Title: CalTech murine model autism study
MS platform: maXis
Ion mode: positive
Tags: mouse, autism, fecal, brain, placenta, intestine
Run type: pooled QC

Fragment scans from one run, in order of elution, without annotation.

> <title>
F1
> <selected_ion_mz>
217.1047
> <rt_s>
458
mass, INTENSITY
217.107, 999
133.929, 189
174.952, 114
158.012, 101
156.892, 84
171.986, 76
146.047, 74
152.969, 69
150.974, 67
145.051, 65
195.984, 65
151.942, 61
184.885, 61
193.003, 59
191.094, 57
136.924, 55
147.000, 55
153.939, 55
173.982, 50
209.987, 50
187.071, 48
151.923, 46
159.013, 46
141.000, 44
175.979, 42
192.961, 42
176.032, 40
194.964, 40

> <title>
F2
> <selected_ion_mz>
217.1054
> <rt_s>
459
mass, INTENSITY
217.107, 999
135.922, 137
159.009, 122
177.009, 122
201.132, 103
201.101, 100
202.078, 97
80.949, 91
184.041, 91
193.006, 81
199.132, 81
211.007, 78
98.985, 75
133.929, 75
144.061, 75
172.977, 72
188.999, 72
178.019, 66
190.001, 66
83.021, 56
151.938, 56
158.017, 56
164.872, 56
157.889, 53
174.901, 50
115.074, 34

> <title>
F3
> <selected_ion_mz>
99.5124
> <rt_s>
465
mass, INTENSITY
87.004, 999
77.998, 921
97.008, 842
96.011, 607
81.959, 509
78.999, 490
88.003, 392
93.058, 274

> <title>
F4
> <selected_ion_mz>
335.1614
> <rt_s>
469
mass, INTENSITY
335.160, 999
277.111, 806
227.042, 774
312.201, 628
291.978, 580
333.199, 580
253.960, 532
256.001, 532
150.067, 516
290.858, 483
258.997, 467
168.868, 451
304.945, 451
228.037, 435
263.921, 387
273.903, 387
297.056, 387
242.851, 370
235.900, 338
239.055, 338
285.808, 338
276.908, 322
243.022, 306
261.163, 306
191.107, 290
211.891, 290
243.054, 290
239.921, 274

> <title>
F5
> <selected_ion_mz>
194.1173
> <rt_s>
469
mass, INTENSITY
194.119, 999
135.041, 504
176.997, 138
178.965, 138
105.959, 131
121.030, 111
130.022, 111
120.926, 108
86.097, 101
169.946, 91
105.044, 84
140.997, 81
157.008, 81
170.940, 81
80.950, 77
168.979, 77
171.988, 77
136.043, 74
176.073, 74
125.966, 71
141.969, 71
133.932, 67
107.957, 64
82.942, 57
111.966, 54
167.959, 47
131.900, 44
175.894, 44

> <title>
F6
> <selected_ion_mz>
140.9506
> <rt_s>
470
mass, INTENSITY
98.975, 999
140.950, 576
116.987, 209
134.997, 176
113.034, 152
127.040, 152
97.966, 95
100.930, 95
126.973, 90

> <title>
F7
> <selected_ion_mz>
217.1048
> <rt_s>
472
mass, INTENSITY
217.102, 999
174.956, 238
156.894, 196
86.102, 138
214.011, 135
195.022, 127
186.030, 119
211.931, 115
192.920, 111
172.994, 108
174.904, 108
176.972, 108
201.999, 108
158.013, 104
133.931, 92
98.976, 88
107.070, 88
115.999, 88
135.920, 88
151.942, 88
194.000, 85
153.933, 81
157.891, 81
181.149, 81
190.095, 46

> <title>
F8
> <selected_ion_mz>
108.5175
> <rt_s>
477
mass, INTENSITY
87.004, 999
86.027, 368
96.007, 221
77.997, 158

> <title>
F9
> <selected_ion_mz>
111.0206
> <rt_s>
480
mass, INTENSITY
88.005, 999
97.009, 988
87.004, 926
99.014, 784
109.020, 551
100.014, 496
77.998, 478
106.015, 467
96.011, 332
111.020, 284
88.023, 255
98.008, 168
89.001, 131
101.094, 124
89.019, 102
85.947, 95
86.946, 77
100.121, 77
99.990, 73
100.082, 66
105.000, 66

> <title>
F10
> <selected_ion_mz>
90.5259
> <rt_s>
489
mass, INTENSITY
87.004, 999
88.003, 281
88.023, 180
77.999, 108
79.016, 47

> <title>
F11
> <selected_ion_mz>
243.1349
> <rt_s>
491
mass, INTENSITY
243.135, 999
176.033, 86
209.032, 86
221.977, 81
158.998, 78
118.938, 76
187.990, 76
240.039, 64
230.874, 62
138.050, 59
209.867, 57
119.073, 55
129.070, 52
162.894, 52
240.269, 43
183.151, 33

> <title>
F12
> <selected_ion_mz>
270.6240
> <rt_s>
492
mass, INTENSITY
136.928, 999
210.963, 490
257.988, 460
97.065, 440
131.093, 400
118.920, 370
198.020, 340
200.039, 320
238.969, 320
154.949, 280
228.996, 280
188.966, 260
202.044, 260
188.930, 250
86.945, 240
144.065, 240
220.025, 230
252.212, 230
253.249, 230
110.976, 210
183.031, 210
244.180, 210
160.090, 190
192.934, 190
253.829, 190
151.934, 180
83.045, 170
121.056, 110

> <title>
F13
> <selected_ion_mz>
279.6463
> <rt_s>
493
mass, INTENSITY
184.074, 999
154.942, 694
131.000, 595
104.109, 458
198.970, 458
112.993, 381
156.891, 381
259.976, 374
254.932, 351
180.962, 336
81.069, 328
240.102, 305
174.899, 290
252.126, 282
228.981, 275
262.027, 275
241.100, 267
185.079, 252
243.854, 252
177.012, 244
206.973, 244
250.110, 244
158.027, 236
215.925, 236
275.955, 236
188.016, 229
226.949, 229
273.900, 229

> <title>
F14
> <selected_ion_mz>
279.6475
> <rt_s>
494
mass, INTENSITY
104.105, 999
184.076, 448
177.019, 439
136.930, 383
156.888, 355
216.978, 345
210.971, 336
237.901, 308
96.089, 299
141.047, 299
178.969, 299
262.131, 299
185.079, 280
220.997, 271
174.897, 261
95.082, 252
125.001, 252
267.023, 252
86.100, 243
158.036, 243
191.031, 243
251.951, 243
133.066, 233
249.128, 233
84.964, 224
118.919, 224
167.998, 224
130.028, 215

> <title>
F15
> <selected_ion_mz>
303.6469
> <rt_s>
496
mass, INTENSITY
136.931, 999
199.158, 839
240.100, 777
154.945, 728
88.042, 641
198.965, 579
133.063, 555
262.158, 530
165.056, 518
291.147, 456
106.051, 395
119.090, 395
212.239, 382
91.059, 358
136.909, 358
213.166, 358
270.099, 358
174.877, 345
233.061, 345
249.049, 345
252.088, 345
104.108, 333
164.920, 333
89.043, 321
192.960, 321
271.899, 321
130.027, 308
141.983, 296

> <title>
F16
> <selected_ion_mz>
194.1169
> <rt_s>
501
mass, INTENSITY
194.119, 999
135.044, 520
157.826, 135
152.945, 104
161.096, 82
169.959, 82
156.963, 79
152.981, 76
99.984, 72
97.992, 69
178.084, 69
130.997, 66
138.096, 63
170.943, 63
174.991, 57
186.994, 57
174.944, 35

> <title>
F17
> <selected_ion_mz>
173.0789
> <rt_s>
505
mass, INTENSITY
173.079, 999
149.957, 197
169.951, 163
151.934, 149
153.962, 130
95.086, 125
150.088, 115
125.964, 110
160.961, 106
90.943, 101
128.985, 101
133.967, 96
137.965, 86
146.057, 86
150.012, 86
154.969, 82
131.928, 62
113.960, 53
146.998, 53

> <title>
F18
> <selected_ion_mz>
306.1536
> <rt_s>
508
mass, INTENSITY
277.154, 999
118.921, 708
180.958, 536
297.169, 536
104.107, 490
240.101, 418
184.075, 409
256.034, 390
86.094, 336
258.007, 336
113.061, 327
158.040, 327
228.977, 318
112.990, 300
198.972, 300
146.016, 291
239.993, 291
133.105, 281
255.951, 281
168.979, 272
184.874, 263
279.946, 263
285.078, 263
295.146, 263
182.895, 254
249.186, 254
130.029, 245
167.048, 245

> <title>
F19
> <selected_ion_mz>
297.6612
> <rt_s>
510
mass, INTENSITY
240.098, 999
277.156, 813
184.072, 707
294.148, 707
180.953, 637
256.005, 530
231.923, 460
286.151, 451
274.007, 389
239.244, 371
256.062, 362
224.961, 354
237.995, 345
284.804, 345
162.943, 336
181.036, 336
99.116, 310
185.070, 300
256.915, 300
257.153, 300
296.152, 300
192.907, 292
218.968, 292
275.135, 292
96.091, 283
216.950, 274
222.229, 274
286.014, 274

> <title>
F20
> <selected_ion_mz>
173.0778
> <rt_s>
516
mass, INTENSITY
173.079, 999
145.056, 144
163.970, 144
109.953, 109
131.932, 109
153.958, 98
132.960, 90
128.943, 82
132.904, 82
131.972, 74
132.933, 70
133.923, 62

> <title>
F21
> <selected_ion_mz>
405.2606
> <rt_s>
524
mass, INTENSITY
405.261, 999
184.070, 169
403.292, 123
164.076, 104
191.037, 97
395.155, 97
403.245, 91
347.928, 88
361.742, 88
241.823, 84
347.039, 84
153.064, 81
293.135, 81
185.995, 78
248.870, 78
263.919, 78
344.009, 78
365.986, 78
265.908, 75
290.825, 75
295.049, 75
379.806, 75
387.048, 75
403.184, 75
254.085, 71
327.210, 71
226.987, 68
231.920, 65

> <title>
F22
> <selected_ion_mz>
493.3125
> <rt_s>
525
mass, INTENSITY
493.311, 999
184.072, 134
446.143, 110
451.157, 77
347.915, 45
445.164, 44
390.918, 41
230.112, 40
289.132, 40
345.723, 38
184.134, 37
466.051, 37
471.067, 37
155.072, 35
235.054, 35
302.909, 33
354.927, 33
142.062, 31
392.856, 31
427.094, 29
429.160, 29
457.765, 29
288.954, 27
369.186, 27
405.156, 27
423.170, 27
109.099, 26
337.879, 26

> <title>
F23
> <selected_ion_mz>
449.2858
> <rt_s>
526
mass, INTENSITY
449.290, 999
184.064, 116
382.392, 102
133.059, 82
308.992, 73
406.792, 73
285.224, 70
383.172, 70
384.058, 70
148.120, 68
428.935, 65
248.906, 63
377.912, 61
241.886, 58
80.945, 56
264.836, 56
357.966, 56
376.676, 56
404.980, 56
262.980, 53
283.050, 53
446.286, 53
229.069, 51
256.922, 51
258.933, 51
386.912, 51
134.979, 49
282.963, 49

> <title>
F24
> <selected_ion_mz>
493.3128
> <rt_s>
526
mass, INTENSITY
493.315, 999
410.063, 104
452.987, 104
405.158, 101
438.510, 101
391.158, 98
450.989, 98
283.927, 96
200.932, 90
349.079, 87
80.948, 84
233.953, 84
247.832, 84
285.005, 81
380.927, 81
431.301, 81
294.141, 78
472.282, 78
149.135, 75
216.801, 75
303.980, 75
440.957, 75
353.132, 72
371.743, 72
378.131, 72
180.011, 70
192.885, 70
308.992, 70

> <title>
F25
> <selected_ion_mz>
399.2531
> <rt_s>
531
mass, INTENSITY
399.249, 999
299.152, 753
85.028, 671
184.071, 616
264.975, 561
357.145, 506
367.211, 479
367.954, 479
286.907, 452
336.345, 452
356.984, 438
296.797, 424
330.288, 410
346.784, 410
255.974, 397
307.269, 397
337.146, 397
397.328, 397
376.022, 383
397.205, 370
95.082, 356
261.965, 356
271.070, 356
351.189, 356
341.008, 342
275.939, 329
279.067, 329
312.929, 329

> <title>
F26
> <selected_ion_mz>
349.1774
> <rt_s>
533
mass, INTENSITY
349.180, 999
125.900, 124
236.927, 124
132.981, 117
264.884, 117
203.935, 113
321.966, 109
250.129, 101
276.908, 101
318.382, 101
309.065, 97
176.919, 93
278.911, 93
320.911, 93
331.392, 93
279.773, 89
326.753, 89
107.969, 86
173.871, 86
240.943, 86
220.092, 82
248.932, 82
315.162, 82
330.363, 82
338.813, 74
127.033, 70
181.922, 70
195.133, 66

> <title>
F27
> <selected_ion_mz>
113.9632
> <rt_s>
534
mass, INTENSITY
113.965, 999
90.949, 207
99.006, 193
86.903, 115
90.003, 88
89.950, 78
96.131, 68

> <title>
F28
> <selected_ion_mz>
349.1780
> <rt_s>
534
mass, INTENSITY
349.182, 999
325.034, 134
290.154, 130
132.987, 127
193.881, 127
205.884, 117
148.905, 113
222.004, 113
337.045, 110
131.974, 103
343.252, 103
228.000, 100
338.972, 93
172.977, 89
301.966, 89
310.212, 89
265.871, 86
173.126, 82
326.099, 82
82.942, 72
176.918, 72
218.925, 72
224.057, 72
308.941, 72
320.907, 72
267.924, 69
327.020, 69
292.925, 65

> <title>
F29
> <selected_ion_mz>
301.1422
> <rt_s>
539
mass, INTENSITY
301.144, 999
276.940, 145
85.100, 109
156.889, 106
241.146, 100
297.059, 100
258.269, 97
261.041, 87
270.965, 87
124.031, 85
282.918, 81
299.143, 78
278.958, 75
299.184, 72
191.928, 69
233.866, 69
279.053, 69
277.050, 66
115.966, 63
277.131, 63
299.311, 63
209.933, 60
238.756, 60
258.935, 60
158.929, 57
276.911, 57
232.871, 54
259.887, 54

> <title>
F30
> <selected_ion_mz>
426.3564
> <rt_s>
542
mass, INTENSITY
426.353, 999
367.283, 249
85.030, 208
80.948, 193
318.993, 167
368.834, 156
204.131, 130
337.209, 130
402.188, 130
211.016, 126
308.840, 119
388.883, 111
343.656, 108
341.957, 104
386.130, 104
415.250, 97
144.101, 93
212.920, 93
384.364, 93
87.053, 89
313.955, 89
100.116, 85
291.010, 85
360.865, 85
424.327, 85
363.162, 78
155.081, 74
215.142, 74

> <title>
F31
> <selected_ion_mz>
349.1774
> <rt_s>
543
mass, INTENSITY
349.180, 999
327.720, 91
135.010, 75
229.927, 75
234.935, 66
174.905, 64
339.016, 62
254.839, 58
119.970, 55
217.013, 55
265.968, 53
302.912, 53
345.973, 53
292.834, 51
341.746, 51
244.023, 44
312.884, 44
158.904, 38
116.069, 27

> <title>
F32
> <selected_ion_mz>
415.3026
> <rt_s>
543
mass, INTENSITY
415.302, 999
266.961, 90
321.388, 77
411.861, 77
413.217, 77
142.029, 74
353.205, 72
144.995, 70
275.901, 70
205.086, 65
399.195, 65
217.957, 61
282.172, 61
362.735, 61
228.839, 56
379.221, 54
180.928, 52
373.741, 50
375.199, 50
276.951, 47
339.096, 47
168.892, 43
333.021, 43
355.757, 43
357.151, 43
356.750, 40
97.100, 38
170.160, 38

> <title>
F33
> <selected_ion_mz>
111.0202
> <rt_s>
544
mass, INTENSITY
87.004, 999
97.011, 654
88.005, 531
78.999, 375
106.015, 315
96.009, 306
98.005, 280
99.013, 250
109.017, 215
100.014, 167
89.003, 127
78.000, 113
111.020, 106
97.973, 65
93.026, 63
86.017, 62
86.969, 55
92.900, 44
83.998, 42

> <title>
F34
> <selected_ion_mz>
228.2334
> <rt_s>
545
mass, INTENSITY
228.232, 999
116.971, 106
98.975, 96
154.988, 88
181.980, 88
158.014, 83
218.928, 73
84.959, 70
125.985, 70
176.892, 70
181.009, 70
185.890, 68
184.074, 63
191.023, 63
140.001, 60
186.957, 58
155.010, 55
178.895, 55
213.119, 55
162.992, 53
187.977, 53
190.101, 53
186.007, 50
208.987, 48
99.981, 45
209.194, 40
133.975, 38
140.066, 35

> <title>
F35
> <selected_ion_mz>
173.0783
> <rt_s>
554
mass, INTENSITY
173.076, 999
149.939, 274
131.931, 166
116.993, 159
130.059, 159
141.016, 159
131.973, 155
137.961, 99
125.963, 87
160.952, 87
111.987, 71
132.955, 71
156.973, 67
132.972, 55
154.987, 52

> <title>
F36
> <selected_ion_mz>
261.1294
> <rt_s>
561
mass, INTENSITY
261.130, 999
236.968, 141
249.967, 119
252.161, 119
98.974, 108
122.081, 104
126.969, 97
197.967, 93
190.915, 89
231.913, 89
179.143, 78
136.931, 74
176.000, 59

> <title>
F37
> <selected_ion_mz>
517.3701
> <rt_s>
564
mass, INTENSITY
517.365, 999
117.999, 178
439.032, 144
414.918, 137
304.901, 120
426.762, 120
165.052, 116
232.816, 110
292.918, 106
340.908, 106
298.820, 103
408.801, 103
485.863, 103
458.978, 99
251.047, 96
491.338, 96
319.009, 92
230.848, 89
427.180, 89
431.088, 89
467.521, 89
487.039, 89
179.013, 86
365.944, 86
374.933, 86
400.924, 86
472.464, 86
163.908, 82

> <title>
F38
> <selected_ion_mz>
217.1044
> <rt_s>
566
mass, INTENSITY
217.105, 999
133.929, 159
151.938, 91
176.954, 68
176.024, 66
176.999, 53
201.102, 46
153.981, 43
117.069, 41
173.981, 39
210.917, 36

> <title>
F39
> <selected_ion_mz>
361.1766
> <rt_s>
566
mass, INTENSITY
361.176, 999
305.968, 197
141.001, 167
165.055, 137
289.161, 123
341.071, 119
113.965, 108
318.940, 104
349.884, 104
262.083, 85
163.074, 82
99.078, 78
115.909, 78
295.038, 74
143.035, 67
189.979, 67
314.926, 67
329.130, 63
359.198, 63
205.917, 59
212.990, 59
259.934, 59
351.112, 45
262.850, 41

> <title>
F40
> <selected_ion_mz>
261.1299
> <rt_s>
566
mass, INTENSITY
261.133, 999
259.280, 125
169.971, 104
197.957, 104
124.090, 98
163.979, 83
201.018, 78
249.041, 78
218.957, 75
161.130, 69
219.103, 69
99.986, 66
135.002, 66
221.119, 66
124.998, 63
218.036, 63
147.991, 57
177.985, 42
259.103, 33

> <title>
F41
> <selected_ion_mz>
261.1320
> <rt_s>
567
mass, INTENSITY
261.131, 999
207.111, 131
177.980, 113
115.962, 109
214.036, 98
245.085, 98
228.978, 94
247.078, 94
158.013, 90
186.929, 86
230.881, 83
203.070, 79
222.874, 75
245.133, 71
215.964, 68
199.950, 64

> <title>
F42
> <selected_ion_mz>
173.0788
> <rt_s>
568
mass, INTENSITY
173.079, 999
149.941, 164
167.952, 143
132.959, 140
131.930, 130
140.034, 126
131.030, 109
113.068, 102
158.066, 102
125.964, 95
169.948, 55

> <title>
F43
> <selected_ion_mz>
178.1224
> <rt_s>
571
mass, INTENSITY
178.124, 999
165.971, 150
154.940, 141
119.050, 113
135.930, 104
93.961, 81
172.975, 75
151.125, 72
137.926, 69
92.056, 66
155.975, 40

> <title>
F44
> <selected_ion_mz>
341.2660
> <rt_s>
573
mass, INTENSITY
341.267, 999
299.082, 108
250.136, 103
332.146, 101
147.052, 85
85.075, 83
299.913, 77
283.050, 72
162.902, 70
154.938, 67
237.914, 67
295.900, 67
296.005, 67
193.000, 65
276.881, 65
319.949, 65
158.929, 62
264.866, 59
150.967, 54
334.824, 54
165.091, 52
188.939, 52
208.884, 52
233.933, 52
307.154, 46
190.987, 44
295.958, 44
198.837, 41

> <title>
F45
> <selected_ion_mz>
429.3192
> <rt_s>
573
mass, INTENSITY
429.320, 999
85.027, 204
144.104, 116
228.945, 72
271.135, 70
312.298, 68
427.734, 66
114.137, 64
184.071, 64
388.229, 62
109.103, 60
338.994, 60
377.909, 60
223.015, 58
158.968, 56
291.192, 56
136.932, 54
398.743, 54
427.811, 54
258.813, 52
310.857, 52
165.091, 50
244.817, 50
369.302, 50
391.707, 50
134.069, 48
141.981, 48
290.838, 48

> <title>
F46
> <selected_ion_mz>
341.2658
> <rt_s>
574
mass, INTENSITY
341.265, 999
303.079, 156
100.121, 147
320.148, 147
182.998, 138
275.907, 138
316.862, 138
207.058, 134
163.047, 129
294.867, 129
300.931, 129
318.990, 129
289.787, 125
131.930, 116
248.972, 116
262.153, 116
206.146, 112
80.948, 107
309.204, 107
277.930, 103
288.939, 103
198.907, 98
280.201, 98
293.160, 94
316.990, 94
111.114, 89
244.049, 89
210.884, 85

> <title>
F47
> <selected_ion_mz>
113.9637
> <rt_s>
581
mass, INTENSITY
113.964, 999
111.015, 254
100.005, 146
80.996, 133
90.014, 121
89.952, 96
112.009, 96
90.949, 87
110.121, 79

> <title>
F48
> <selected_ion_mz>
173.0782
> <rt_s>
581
mass, INTENSITY
173.078, 999
131.931, 272
149.940, 247
169.976, 176
130.947, 138
130.977, 138
109.069, 134
151.943, 134
111.926, 121
133.933, 100
90.904, 96
116.852, 96
155.002, 88
113.937, 79
130.059, 67
165.004, 67
150.020, 63

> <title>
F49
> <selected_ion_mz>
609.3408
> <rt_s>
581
mass, INTENSITY
609.337, 999
184.074, 118
363.239, 68
425.325, 66
468.376, 66
606.079, 63
441.894, 53
500.738, 47
508.781, 41
317.845, 39
453.872, 36
467.378, 36
509.041, 36
243.997, 35
282.279, 35
439.019, 34
539.011, 34
385.188, 33
553.514, 33
567.331, 33
408.237, 31
573.874, 31
139.019, 30
177.123, 30
459.923, 30
136.060, 29
446.834, 29
448.784, 29

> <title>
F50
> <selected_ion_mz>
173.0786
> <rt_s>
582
mass, INTENSITY
173.077, 999
131.931, 270
149.938, 128
167.954, 113
151.941, 74
161.034, 74
118.907, 69
143.998, 66
130.064, 64
155.982, 61
131.086, 54
150.016, 52
156.846, 49

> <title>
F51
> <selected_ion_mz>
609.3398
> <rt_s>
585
mass, INTENSITY
609.337, 999
184.072, 126
425.336, 74
514.734, 69
133.084, 54
412.706, 53
342.191, 47
501.830, 44
607.363, 44
249.150, 42
607.318, 42
186.949, 41
378.919, 39
498.033, 39
528.881, 39
388.795, 37
509.913, 37
411.796, 35
179.180, 33
406.827, 33
520.066, 33
163.970, 32
486.980, 32
206.938, 31
525.794, 31
218.983, 30
267.267, 30
384.814, 30
